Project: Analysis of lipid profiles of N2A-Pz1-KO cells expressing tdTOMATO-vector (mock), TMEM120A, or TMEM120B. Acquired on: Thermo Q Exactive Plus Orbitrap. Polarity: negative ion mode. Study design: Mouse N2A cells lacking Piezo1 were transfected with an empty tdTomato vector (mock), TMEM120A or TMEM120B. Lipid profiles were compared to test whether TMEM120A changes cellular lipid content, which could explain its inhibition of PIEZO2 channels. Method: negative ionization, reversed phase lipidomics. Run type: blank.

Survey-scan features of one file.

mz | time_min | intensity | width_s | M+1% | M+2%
286.039 | 20.50 | 1.1e5 | 6 | - | -
217.003 | 20.55 | 1.3e5 | 289 | - | -
260.991 | 20.58 | 1.2e5 | 380 | - | -
241.217 | 20.62 | 1.6e5 | 21 | - | -
207.010 | 20.62 | 1.0e5 | 332 | 18 | -
347.151 | 20.69 | 9.2e4 | 362 | 19 | -
234.976 | 20.71 | 2.1e5 | 58 | - | -
427.283 | 20.72 | 9.1e4 | 317 | - | -
286.039 | 20.83 | 1.2e5 | 11 | - | -
257.240 | 20.85 | 8.4e4 | 7 | - | -
315.093 | 20.86 | 8.4e4 | 372 | - | -
241.217 | 20.94 | 1.5e5 | 48 | - | -
424.997 | 20.95 | 1.2e5 | 290 | - | -
343.124 | 21.02 | 1.3e5 | 393 | - | -
286.039 | 21.06 | 1.2e5 | 11 | 20 | -
342.994 | 21.13 | 1.6e5 | 347 | - | -
204.036 | 21.14 | 4.4e5 | 389 | - | -
286.039 | 21.16 | 1.3e5 | 6 | - | -
286.039 | 21.33 | 1.3e5 | 22 | - | -
234.976 | 21.34 | 2.1e5 | 18 | - | -
257.240 | 21.43 | 8.7e4 | 16 | - | -
407.187 | 21.44 | 9.2e4 | 374 | - | -
285.036 | 21.46 | 1.0e6 | 357 | - | -
338.239 | 21.50 | 1.2e5 | 368 | - | -
393.172 | 21.52 | 1.1e5 | 365 | - | -
419.239 | 21.64 | 1.7e5 | 304 | - | -
206.007 | 21.65 | 1.2e6 | 383 | - | -
511.057 | 21.66 | 8.7e4 | 247 | - | -
285.271 | 21.66 | 8.4e4 | 82 | - | -
286.039 | 21.70 | 1.2e5 | 4 | - | -
202.026 | 21.71 | 1.7e5 | 8 | - | -
343.088 | 21.73 | 5.0e5 | 404 | - | -
234.976 | 21.77 | 2.2e5 | 26 | - | -
447.270 | 21.77 | 1.5e5 | 297 | - | -
263.041 | 21.82 | 1.2e5 | 131 | - | -
241.217 | 21.83 | 1.5e5 | 30 | - | -
345.044 | 21.83 | 9.8e4 | 147 | - | -
286.039 | 21.84 | 1.3e5 | 7 | - | -
286.039 | 21.90 | 1.2e5 | 4 | - | -
217.003 | 21.98 | 1.5e5 | 82 | - | -
365.956 | 21.98 | 8.6e4 | 259 | - | -
202.026 | 21.99 | 1.9e5 | 26 | - | -
286.039 | 21.99 | 1.2e5 | 7 | - | -
203.023 | 22.01 | 2.0e5 | 175 | - | -
452.016 | 22.03 | 1.2e5 | 270 | - | -
286.039 | 22.08 | 1.1e5 | 3 | - | -
519.149 | 22.09 | 1.0e5 | 17 | 36 | -
497.167 | 22.09 | 2.0e5 | 18 | 34 | -
286.039 | 22.11 | 1.1e5 | 9 | - | -
367.039 | 22.12 | 6.5e5 | 272 | - | -
209.004 | 22.12 | 1.6e5 | 6 | - | -
449.042 | 22.13 | 4.6e5 | 18 | - | -
307.997 | 22.13 | 2.7e5 | 125 | - | -
353.023 | 22.13 | 1.2e5 | 13 | 13 | -
282.976 | 22.13 | 1.0e5 | 21 | - | -
435.026 | 22.13 | 9.8e4 | 15 | - | -
348.966 | 22.14 | 9.1e4 | 12 | - | -
362.982 | 22.16 | 3.9e5 | 17 | 10 | -
390.000 | 22.16 | 3.2e5 | 18 | 10 | -
531.044 | 22.16 | 3.1e5 | 15 | 20 | -
472.004 | 22.16 | 2.4e5 | 16 | - | -
599.032 | 22.16 | 8.5e4 | 11 | - | -
444.985 | 22.17 | 2.9e5 | 13 | 11 | 5
613.048 | 22.17 | 2.6e5 | 12 | 25 | -
636.010 | 22.17 | 1.0e5 | 13 | - | -
341.109 | 22.17 | 8.9e4 | 15 | - | -
280.979 | 22.18 | 3.2e5 | 22 | - | -
523.001 | 22.18 | 1.2e5 | 11 | - | -
368.042 | 22.18 | 9.5e4 | 231 | - | -
517.029 | 22.18 | 8.9e4 | 13 | - | -
209.004 | 22.19 | 2.5e5 | 4 | - | -
526.987 | 22.19 | 2.1e5 | 13 | 13 | 28
401.130 | 22.19 | 1.9e5 | 15 | - | -
695.052 | 22.20 | 1.6e5 | 10 | 23 | -
608.991 | 22.20 | 1.5e5 | 12 | - | -
225.995 | 22.20 | 1.4e5 | 79 | - | -
777.057 | 22.20 | 1.2e5 | 10 | 23 | -
605.004 | 22.20 | 1.2e5 | 11 | 15 | -
554.007 | 22.21 | 1.8e5 | 13 | - | -
364.979 | 22.21 | 1.4e5 | 15 | - | -
358.995 | 22.21 | 1.2e5 | 11 | - | -
687.008 | 22.21 | 1.1e5 | 9 | 21 | -
702.027 | 22.21 | 9.1e4 | 9 | 28 | -
538.020 | 22.22 | 1.4e5 | 9 | - | -
483.133 | 22.22 | 1.1e5 | 12 | - | -
440.998 | 22.22 | 1.1e5 | 10 | - | -
773.000 | 22.22 | 8.9e4 | 11 | - | -
783.028 | 22.22 | 2.2e5 | 9 | 19 | -
879.048 | 22.22 | 1.9e5 | 8 | 38 | -
690.996 | 22.22 | 1.1e5 | 11 | - | -
446.982 | 22.22 | 1.0e5 | 15 | - | -
961.052 | 22.22 | 8.8e4 | 7 | 34 | -
373.010 | 22.23 | 1.2e6 | 10 | 9 | 3
797.043 | 22.23 | 4.3e5 | 8 | 24 | 7
865.032 | 22.23 | 1.2e5 | 9 | 30 | -
305.023 | 22.24 | 1.2e7 | 10 | 9 | 2
387.026 | 22.24 | 7.6e6 | 9 | 12 | 2
469.029 | 22.24 | 4.5e6 | 9 | 15 | 3
551.032 | 22.24 | 2.8e6 | 9 | 17 | 4
633.035 | 22.24 | 1.8e6 | 8 | 19 | 4
